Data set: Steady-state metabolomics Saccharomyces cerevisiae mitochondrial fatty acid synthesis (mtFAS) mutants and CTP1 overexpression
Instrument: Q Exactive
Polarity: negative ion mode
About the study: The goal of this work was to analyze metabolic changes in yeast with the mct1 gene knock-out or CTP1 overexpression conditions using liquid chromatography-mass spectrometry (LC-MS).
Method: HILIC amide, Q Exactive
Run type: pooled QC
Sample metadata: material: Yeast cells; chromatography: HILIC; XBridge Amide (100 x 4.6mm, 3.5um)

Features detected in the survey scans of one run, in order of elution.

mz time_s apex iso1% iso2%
74.025 639 8.3e6 - -
106.041 641 2.0e6 - -
195.051 642 3.7e6 - -
133.014 642 9.8e6 - -
130.088 642 8.1e6 - -
267.011 642 2.7e6 10 -
106.041 643 2.5e6 - -
99.926 643 4.6e6 - -
100.934 644 6.9e6 - -
341.109 644 5.2e6 - -
441.034 644 3.8e6 - -
664.118 645 6.1e6 - -
99.926 646 3.5e6 - -
245.971 646 8.1e6 - -
116.072 646 3.2e6 - -
130.088 647 8.4e6 - -
202.109 647 2.3e6 13 -
227.961 647 4.3e6 - -
297.022 648 2.7e6 - -
146.041 648 4.3e6 - -
129.039 649 9.7e6 - -
146.040 649 3.7e6 - -
184.971 649 2.8e6 - -
168.028 650 2.9e6 - -
129.039 650 1.0e7 - -
165.960 650 5.0e6 7 -
146.052 651 5.3e6 - -
100.934 651 6.8e6 - -
129.039 651 1.2e7 - -
146.041 652 6.6e6 - -
115.004 653 7.5e6 - -
349.018 653 3.6e6 - -
100.934 654 6.8e6 - -
696.144 654 3.6e6 - -
101.025 654 2.2e6 - -
102.058 654 5.5e6 - -
147.043 655 2.3e6 - -
315.081 655 1.1e7 - -
331.055 655 3.2e6 - -
315.068 655 2.2e6 - -
127.052 656 8.8e6 - -
103.060 656 4.4e6 - -
382.100 656 6.7e6 - -
146.065 657 2.1e6 - -
304.013 657 2.0e6 - -
146.065 658 3.0e6 - -
132.034 658 8.1e6 5 -
308.072 658 3.1e6 12 -
272.089 658 3.4e6 - -
133.034 659 5.0e6 - -
127.052 659 1.0e7 - -
335.003 659 3.4e6 - -
112.938 660 2.1e6 - -
131.046 660 2.4e6 - -
301.065 660 2.7e6 15 -
133.018 661 2.5e6 - -
406.002 661 2.4e6 - -
334.019 661 1.9e6 - -
115.921 662 9.8e6 - -
100.934 662 5.4e6 - -
113.036 664 5.1e6 - -
125.966 664 2.2e6 - -
246.043 664 3.1e6 - -
132.025 664 2.7e6 - -
89.044 665 2.1e6 - -
143.976 665 3.7e6 - -
132.026 665 3.5e6 - -
287.049 665 2.9e6 - -
292.992 666 2.0e6 - -
102.057 666 4.7e6 - -
132.026 666 4.3e6 - -
320.987 667 1.1e7 - -
74.025 667 3.7e6 - -
71.014 667 5.3e6 - -
132.025 667 3.8e6 - -
113.036 668 8.5e6 - -
72.009 668 2.1e6 - -
114.020 668 1.3e7 - -
322.982 668 4.1e6 11 16
321.984 668 3.1e6 - -
320.003 668 2.9e6 - -
102.057 668 2.9e6 - -
129.020 668 2.7e6 - -
158.010 670 7.2e6 - -
157.026 670 2.8e6 - -
89.044 671 2.1e6 - -
113.036 671 8.5e6 - -
175.041 672 3.2e6 - -
247.971 672 2.8e6 - -
176.040 672 6.0e6 - -
231.955 673 4.0e6 - -
168.971 673 2.2e6 - -
113.036 675 6.9e6 - -
157.026 675 2.6e6 - -
132.026 676 3.6e6 - -
343.019 677 4.0e6 - -
373.061 677 2.2e6 13 -
116.929 677 2.0e6 - -
132.027 680 2.8e6 - -
316.117 685 5.9e6 - -
299.101 685 2.9e6 12 -
113.036 686 2.6e6 - -
365.051 687 4.3e6 - -
113.036 688 2.2e6 - -
308.099 689 4.4e6 - -
106.041 689 2.3e6 4 -
201.026 690 2.0e6 - -
154.063 691 1.2e7 - -
130.088 691 2.8e6 - -
404.104 694 2.3e6 15 4
217.003 694 2.2e6 - -
253.987 694 2.1e6 8 -
134.895 694 3.4e6 - -
130.088 694 2.6e6 - -
274.961 696 4.2e6 - -
115.921 696 2.4e6 - -
439.076 697 2.3e6 13 -
132.030 701 4.7e6 - -
196.885 703 6.0e6 - -
260.839 703 2.6e6 - -
179.883 704 7.7e6 - -
97.960 704 3.7e6 - -
194.934 704 2.4e6 - -
79.957 705 4.9e6 - -
216.909 706 2.5e6 - -
194.934 706 3.1e6 - -
97.960 708 5.5e6 - -
97.960 709 5.7e6 - -
79.957 709 6.2e6 - -
97.960 710 6.7e6 - -
194.934 711 2.8e6 - -
79.957 712 7.9e6 - -
98.959 713 2.9e6 - -
179.056 714 9.1e6 - -
97.960 714 8.6e6 - -
194.934 715 3.2e6 - -
195.927 716 2.2e6 - -
780.571 718 2.6e6 - -
196.932 718 2.2e6 - -
97.960 719 9.0e6 - -
138.971 719 2.1e6 - -
98.965 719 1.1e7 - -
234.888 719 2.7e6 - -
776.577 720 1.1e7 - -
778.574 720 7.2e6 - -
912.500 720 3.7e6 - -
196.923 720 1.1e7 - -
508.723 720 3.1e6 - -
914.497 720 2.9e6 - -
233.883 721 3.7e6 - -
505.729 721 2.1e6 - -
272.837 721 2.7e6 - -
79.957 721 1.1e7 - -
606.074 721 1.2e7 20 7
176.917 721 6.6e6 - -
408.759 722 7.4e6 - -
270.839 723 1.3e7 - -
678.608 723 3.6e6 - -
98.959 723 3.2e6 - -
680.605 723 2.1e6 - -
542.686 723 1.2e7 4 46
582.639 724 3.4e6 - -
446.715 724 7.4e6 - -
580.642 724 5.6e6 - -
482.674 725 1.1e7 6 47
310.793 725 9.1e6 - -
656.553 725 2.5e6 - -
620.595 725 2.4e6 - -
444.023 725 6.5e6 8 -
194.937 725 4.6e6 - -
618.598 725 3.5e6 - -
196.885 725 9.2e6 - -
439.076 725 9.0e6 12 -
408.770 725 3.0e6 - -
218.877 725 2.1e6 - -
252.915 725 2.0e6 - -
406.772 725 7.6e6 - -
504.749 725 5.1e6 7 39
115.004 726 7.4e6 - -
132.030 726 1.0e7 - -
428.847 726 5.2e6 10 29
88.041 726 2.4e6 - -
602.726 726 2.0e6 - -
116.929 726 1.0e7 - -
526.824 726 2.5e6 - -
158.989 726 2.4e6 - -
316.854 727 3.6e6 - -
142.975 727 3.3e6 - -
401.130 727 1.0e7 17 4
352.945 727 2.8e6 - -
341.109 727 1.1e7 14 -
499.107 728 2.0e6 - -
134.916 728 3.9e6 - -
217.109 729 1.4e7 11 -
247.120 729 2.2e6 14 -
130.088 734 2.1e6 - -
130.088 736 2.5e6 - -
603.004 737 4.0e6 18 9
201.026 740 2.5e6 - -
175.061 741 2.6e6 9 -
217.003 741 2.7e6 - -
333.059 742 4.1e6 - -
113.025 743 5.7e6 - -
89.025 743 1.1e7 - -
115.004 743 7.9e6 5 -
96.963 744 2.5e6 - -
323.028 744 1.2e7 11 3
441.034 744 3.5e6 21 6
688.172 745 3.4e6 27 7
439.075 745 1.4e7 14 4
132.030 745 8.4e6 5 -
578.010 745 2.0e6 - -
662.102 745 7.6e6 - -
116.929 745 6.1e6 - -
511.107 745 2.0e6 16 -
189.052 745 2.4e6 8 -
542.059 746 2.1e6 - -
663.105 746 1.9e6 26 -
116.929 746 6.3e6 - -
146.046 746 3.8e6 9 9
1004.219 746 3.4e6 - -
130.088 747 3.5e6 12 -
179.062 747 2.3e6 17 -
119.035 748 8.5e6 - -
721.181 748 6.2e6 27 14
497.182 748 4.7e6 - -
683.225 749 8.3e6 - -
405.108 749 7.3e6 29 4
134.048 749 5.4e6 - -
376.101 749 3.1e6 - -
387.114 749 3.0e6 19 -
305.088 750 4.3e6 14 -
324.102 750 3.4e6 - -
143.035 750 1.3e7 9 -
87.009 750 4.3e6 - -
401.130 750 3.5e6 - -
684.228 750 2.5e6 - -
119.035 750 1.1e7 5 4
131.035 750 7.4e6 6 -
73.029 750 3.3e6 - -
71.014 750 1.3e7 - -
281.088 750 5.6e6 - -
112.041 750 2.7e6 - -
386.130 750 2.1e6 - -
149.046 751 7.8e6 6 -
180.060 751 5.6e6 - -
251.077 751 4.9e6 12 -
125.025 751 4.2e6 - -
311.098 751 3.0e6 - -
400.146 751 2.8e6 19 -
95.014 751 2.0e6 - -
543.154 751 2.6e6 21 -
705.207 751 1.0e7 28 9
85.030 751 5.9e6 - -
112.041 751 3.3e6 - -
142.051 752 6.2e6 7 -
153.017 752 6.1e6 7 -
250.093 752 7.6e6 12 -
237.028 752 2.3e6 - -
261.059 752 4.3e6 11 -
423.112 752 3.7e6 16 6
171.028 753 3.6e6 - -
112.041 753 3.2e6 - -
303.070 753 9.1e6 12 3
438.102 753 3.3e6 - -
78.959 754 9.1e6 - -
78.959 755 1.4e7 - -
155.066 755 2.1e6 - -
341.025 755 2.6e6 11 -
403.120 756 2.7e6 - -
127.002 756 2.1e6 - -
559.045 756 2.0e6 - -
441.034 757 5.9e6 22 6
178.973 757 3.9e6 - -
275.125 757 2.9e6 13 -
175.061 757 2.8e6 8 -
470.151 757 2.7e6 25 6
115.004 758 6.3e6 4 -
205.035 759 5.7e6 8 2
322.044 759 3.3e6 11 -
198.918 760 2.9e6 - -
216.928 760 2.7e6 - -
111.009 760 2.0e6 8 -
358.948 761 4.7e6 14 -
289.033 761 2.5e6 - -
196.895 762 1.3e7 1 2
362.051 762 7.9e6 11 2
194.947 764 2.7e6 - -
176.936 764 7.4e6 - -
604.070 765 4.7e6 - -
184.986 766 3.0e6 - -
357.000 766 1.9e6 - -
356.990 766 9.3e6 8 4
519.052 767 6.3e6 16 5
199.001 767 2.9e6 - -
111.009 768 6.6e6 - -
462.066 768 2.1e6 - -
111.009 769 7.9e6 - -
645.186 769 2.1e6 - -
585.166 770 5.1e6 26 -
427.025 770 2.1e6 - -
540.142 770 5.6e6 - -
125.792 771 3.1e6 - -
689.155 771 2.7e6 - -
1009.337 771 8.9e6 - -
541.135 771 7.9e6 - -
341.109 771 5.2e6 - -
546.167 771 1.2e7 - -
551.172 771 6.5e6 - -
658.231 771 2.4e6 46 -
566.157 772 8.3e6 - -
239.016 772 4.2e6 - -
661.159 772 2.5e6 25 -
1010.340 772 3.6e6 - -
111.929 772 2.7e6 - -
547.170 772 3.0e6 - -
632.204 772 2.1e6 - -
111.009 772 9.4e6 - -
179.056 772 5.4e6 - -
101.025 772 3.5e6 - -
113.025 772 3.4e6 - -
567.161 772 1.9e6 - -
504.151 773 5.5e6 - -
96.970 773 1.3e7 - -
221.066 773 7.7e6 - -
743.186 773 3.3e6 - -
143.035 773 2.6e6 - -
621.097 773 2.0e6 - -
111.009 774 1.4e7 - -
554.122 774 5.2e6 23 -
161.046 774 3.1e6 - -
272.089 774 2.7e6 - -
323.098 774 2.3e6 - -
402.995 775 8.0e6 - -
603.088 775 3.4e6 - -
96.970 775 1.3e7 - -
305.069 775 8.7e6 23 -
113.025 775 3.2e6 - -
304.061 776 2.9e6 - -
287.077 776 5.8e6 13 -
192.023 776 3.8e6 - -
173.009 776 3.5e6 - -
87.009 776 2.9e6 - -
85.030 776 2.7e6 - -
129.020 777 2.1e6 - -
96.960 779 1.3e7 - -
402.011 779 1.9e6 - -
341.109 782 4.6e6 - -
176.936 782 3.7e6 - -
439.087 782 2.6e6 - -
221.060 784 1.1e7 8 5
442.017 785 2.0e6 - -
78.959 788 1.2e7 - -
78.959 789 1.1e7 - -
78.959 793 9.2e6 - -
502.178 798 4.8e6 23 -
96.960 805 6.0e6 - -
78.959 811 5.0e6 - -
96.960 815 4.2e6 - -
78.959 817 4.5e6 - -
78.959 822 4.1e6 - -
96.970 824 4.5e6 - -
96.960 825 3.3e6 - -
78.959 827 3.5e6 - -
96.970 850 3.2e6 - -
96.970 853 3.2e6 - -
116.929 885 4.3e6 - -
194.906 896 5.1e6 - -
134.895 909 2.4e6 - -
201.026 916 2.1e6 - -
96.970 928 3.6e6 - -
307.151 929 6.9e6 14 3
96.970 929 3.8e6 - -
369.198 929 2.7e6 16 -
469.204 930 2.2e6 25 -
521.328 930 3.0e6 - -
347.216 930 2.7e6 - -
156.078 930 6.1e6 7 -
145.094 930 3.5e6 - -
132.086 932 3.2e6 - -
154.062 933 4.8e6 7 2
146.096 933 2.5e6 - -
145.106 935 2.1e6 - -
145.093 937 2.6e6 - -
130.088 937 2.0e6 - -
78.959 938 2.4e6 - -
96.970 939 3.2e6 - -
133.015 941 5.5e6 5 -
132.030 941 2.7e6 4 -
115.004 941 1.9e6 - -
78.959 945 2.2e6 - -
134.895 949 2.1e6 - -
130.088 949 2.0e6 - -
75.009 950 3.0e6 - -
75.009 953 2.8e6 - -
194.906 956 7.9e6 - -
116.929 956 4.6e6 - -
78.959 956 2.0e6 - -
75.009 960 2.1e6 2 -
96.970 962 2.1e6 - -
